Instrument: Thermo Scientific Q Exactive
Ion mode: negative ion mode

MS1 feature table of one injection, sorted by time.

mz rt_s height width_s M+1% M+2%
375.024 166 1.3e5 7 - -
316.057 166 6.3e4 6 - -
373.260 166 3.3e5 8 - -
169.849 166 1.9e5 7 - -
333.091 166 1.8e5 6 - -
397.280 166 1.7e5 7 - -
443.223 166 1.5e5 8 - -
515.430 166 1.3e5 4 - -
402.293 166 6.1e4 9 - -
779.489 166 5.0e4 6 - -
511.219 167 2.7e5 8 32 -
660.549 167 2.7e5 6 - -
751.459 167 1.5e5 6 61 -
415.305 167 1.2e5 3 - -
214.108 167 1.1e5 7 - -
585.509 167 1.0e5 6 - -
373.278 167 9.6e4 6 - -
242.103 167 6.3e4 4 - -
199.134 167 5.7e4 12 - -
250.144 167 4.4e4 22 - -
315.057 167 3.5e5 7 - -
407.256 167 3.3e5 5 - -
743.472 167 3.1e5 4 45 -
459.202 167 1.3e5 3 - -
96.977 167 1.3e5 15 - -
763.520 167 1.1e5 4 - -
293.175 167 9.8e4 8 - -
365.024 167 8.8e4 3 - -
315.063 167 5.5e4 3 - -
297.243 168 3.3e5 7 - -
771.504 168 2.8e5 6 49 -
457.186 168 2.7e5 5 - -
476.191 168 2.6e5 5 37 -
429.194 168 2.6e5 10 - -
371.280 168 2.5e5 7 - -
267.090 168 2.4e5 20 - -
493.122 168 2.2e5 6 - -
434.275 168 2.1e5 6 - -
495.120 168 1.8e5 7 - -
125.900 168 1.5e5 4 - -
437.303 168 1.4e5 3 - -
391.049 168 8.5e4 7 - -
96.960 168 8.5e4 8 - -
347.243 168 7.9e4 4 - -
361.041 168 4.4e4 4 - -
432.303 168 3.5e5 7 - -
470.242 168 2.4e5 6 - -
215.014 168 1.5e5 6 - -
166.983 168 1.4e5 6 - -
498.273 168 1.3e5 5 - -
385.045 168 1.3e5 5 - -
132.867 168 1.3e5 7 - -
215.837 168 1.1e5 3 - -
464.322 168 1.0e5 2 - -
472.889 168 1.0e5 5 - -
488.402 168 9.1e4 4 - -
84.009 168 8.3e4 6 - -
388.019 168 7.4e4 4 - -
461.347 169 3.6e5 6 - -
255.103 169 3.4e5 11 - -
133.066 169 9.9e4 6 - -
352.212 169 8.7e4 5 - -
473.547 169 8.6e4 6 - -
167.836 169 7.5e4 2 - -
361.479 169 6.8e4 3 - -
98.949 169 6.6e4 2 - -
459.332 169 4.4e4 5 - -
295.085 169 4.2e4 5 - -
333.228 170 3.2e5 6 24 -
409.272 170 2.2e5 3 - -
221.104 170 1.1e5 20 - -
132.081 170 9.9e4 3 - -
224.165 170 9.8e4 6 - -
452.173 170 8.0e4 3 - -
401.326 170 7.1e4 5 - -
403.269 170 1.8e5 5 - -
163.076 170 1.3e5 6 - -
299.258 170 1.2e5 6 - -
411.268 170 1.0e5 2 - -
149.060 170 1.0e5 5 - -
510.223 170 9.0e4 2 - -
529.461 170 8.3e4 5 - -
489.170 170 7.8e4 5 - -
94.951 170 5.7e4 6 - -
217.011 170 5.4e4 7 - -
487.172 170 4.8e4 5 - -
445.199 171 4.5e5 5 24 -
417.045 171 4.3e5 3 - -
129.055 171 3.1e5 9 - -
210.931 171 2.4e5 8 - -
146.908 171 2.0e5 7 - -
448.173 171 1.8e5 5 - -
421.154 171 1.5e5 4 - -
165.055 171 1.4e5 6 - -
436.290 171 1.3e5 5 - -
130.087 171 1.3e5 9 - -
148.906 171 1.1e5 6 - -
241.217 171 8.5e4 5 - -
134.864 171 8.2e4 6 - -
301.023 171 7.9e4 4 - -
213.088 171 7.8e4 4 - -
467.101 171 7.7e4 4 - -
235.181 171 7.6e4 2 - -
213.149 171 7.5e4 5 - -
157.087 171 6.9e4 39 - -
169.833 171 6.9e4 8 - -
186.077 171 6.3e4 7 - -
141.067 171 6.1e4 27 - -
174.954 171 6.1e4 14 - -
595.146 171 5.9e4 3 - -
183.049 171 5.7e4 2 - -
95.010 171 5.6e4 5 - -
130.931 171 5.4e4 7 - -
123.056 171 5.4e4 16 - -
286.911 171 5.4e4 9 - -
246.981 171 5.3e4 8 - -
455.219 171 5.2e4 4 - -
224.056 171 4.7e4 5 - -
300.262 171 4.4e4 3 - -
423.152 171 4.3e4 3 - -
373.295 171 1.6e5 6 - -
151.040 171 1.2e5 14 - -
301.005 171 1.1e5 4 - -
445.186 171 1.0e5 5 42 -
250.981 171 8.6e4 9 - -
166.014 171 8.2e4 9 - -
465.104 171 6.7e4 3 - -
355.168 171 6.2e4 6 - -
243.196 171 5.3e4 3 - -
269.212 171 5.3e4 5 - -
134.866 171 5.2e4 5 - -
453.221 171 4.7e4 4 - -
127.897 171 4.4e4 4 - -
101.024 172 5.0e5 6 - -
196.025 172 1.6e5 4 - -
255.104 172 9.7e4 4 - -
385.178 172 9.5e4 5 - -
255.171 172 7.9e4 5 - -
200.092 172 7.2e4 5 - -
118.030 172 6.6e4 8 - -
232.924 172 6.0e4 13 - -
512.288 172 4.4e4 7 - -
122.024 172 4.3e4 7 - -
142.087 172 4.0e5 4 - -
99.925 172 7.1e4 9 - -
418.055 172 5.6e4 3 - -
191.107 172 5.3e4 19 - -
185.118 172 5.1e4 17 - -
163.040 173 1.1e5 5 - -
272.883 173 6.4e4 14 - -
335.902 173 5.0e4 15 - -
226.061 174 3.9e5 6 7 -
218.045 174 3.1e5 5 11 -
182.045 174 3.0e5 19 - -
150.009 174 1.2e5 5 - -
118.918 174 1.1e5 17 - -
98.949 174 5.3e4 15 - -
318.167 174 5.2e4 5 - -
336.898 174 1.4e5 14 - -
138.056 174 7.4e4 16 - -
151.006 174 6.0e4 5 - -
405.285 175 7.6e4 6 - -
107.050 175 6.7e4 11 - -
325.165 175 5.2e4 5 - -
167.037 175 4.7e5 5 - -
491.358 175 3.7e5 6 30 -
461.311 175 5.4e4 9 - -
213.015 175 5.2e4 11 - -
177.996 175 4.6e4 11 - -
432.340 175 4.6e4 5 - -
129.092 176 2.0e5 8 - -
136.026 176 8.5e4 8 - -
189.066 176 5.2e4 11 - -
494.332 176 4.1e4 7 - -
241.038 177 4.0e5 5 - -
195.033 177 7.1e4 6 - -
301.059 177 5.2e4 6 - -
242.038 177 5.0e4 6 - -
223.037 177 4.6e4 4 - -
332.859 178 6.3e4 15 - -
466.301 178 5.7e4 6 - -
313.931 178 5.5e4 13 - -
154.014 178 3.4e5 16 8 -
217.061 178 1.4e5 6 13 -
389.533 178 1.1e5 7 - -
330.861 178 6.4e4 15 - -
146.024 179 3.3e5 7 10 -
100.004 180 1.2e5 7 - -
137.986 180 1.1e5 10 - -
339.927 180 4.2e4 9 - -
139.007 180 1.2e5 5 - -
155.082 180 7.5e4 31 - -
146.061 181 1.3e5 6 - -
118.041 181 6.4e4 7 - -
311.150 181 9.2e4 5 - -
219.105 181 5.7e4 6 - -
171.102 182 9.1e4 28 - -
159.058 182 7.4e4 4 - -
194.905 183 2.0e5 19 - -
157.997 183 3.4e5 4 - -
